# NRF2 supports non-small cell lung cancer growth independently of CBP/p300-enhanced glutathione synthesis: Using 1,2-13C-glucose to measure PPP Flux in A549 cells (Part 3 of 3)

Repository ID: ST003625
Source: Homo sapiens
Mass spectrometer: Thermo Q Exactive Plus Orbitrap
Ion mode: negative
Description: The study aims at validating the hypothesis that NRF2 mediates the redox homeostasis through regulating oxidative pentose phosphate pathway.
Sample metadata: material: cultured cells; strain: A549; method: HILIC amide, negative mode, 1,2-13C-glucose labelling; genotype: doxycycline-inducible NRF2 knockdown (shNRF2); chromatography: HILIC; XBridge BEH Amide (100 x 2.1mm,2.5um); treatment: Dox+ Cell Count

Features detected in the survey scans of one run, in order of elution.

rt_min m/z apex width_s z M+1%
4.45 168.988 5.6e5 4 - -
4.45 196.994 4.5e5 8 - -
4.45 127.050 2.0e6 1 - -
4.45 284.087 1.1e6 2 - -
4.46 380.105 4.1e6 2 1 18
4.46 637.081 3.7e6 3 - -
4.46 544.112 2.0e6 2 - -
4.46 719.084 1.9e6 3 1 29
4.46 158.938 1.1e6 10 - -
4.46 79.450 9.1e5 4 - -
4.46 384.151 9.0e5 1 - -
4.46 708.118 5.5e5 2 - -
4.46 524.004 4.7e5 7 - -
4.46 249.976 3.9e5 3 - -
4.46 462.108 2.9e6 2 - -
4.46 413.053 2.2e6 2 - -
4.46 313.113 2.1e6 2 - -
4.46 626.115 1.1e6 3 - -
4.46 249.047 1.0e6 3 - -
4.46 801.087 7.4e5 2 - -
4.46 366.089 7.0e5 2 - -
4.46 448.093 4.1e5 2 - -
4.47 167.043 9.4e5 2 - -
4.47 128.034 1.2e6 3 - -
4.47 331.050 1.0e6 3 - -
4.47 638.084 8.9e5 3 - -
4.47 362.036 7.1e5 1 - -
4.47 495.056 6.6e5 2 - -
4.47 109.985 4.6e5 7 - -
4.47 115.039 3.2e5 4 - -
4.48 278.026 3.9e6 2 1 16
4.48 141.023 3.1e6 21 - -
4.48 442.032 2.0e6 2 - -
4.48 524.035 1.5e6 2 - -
4.48 256.044 1.3e6 2 - -
4.48 264.010 7.1e5 1 - -
4.48 469.358 5.6e5 7 - -
4.48 360.029 2.5e6 2 - -
4.48 606.038 1.4e6 2 - -
4.48 387.272 1.0e6 5 - -
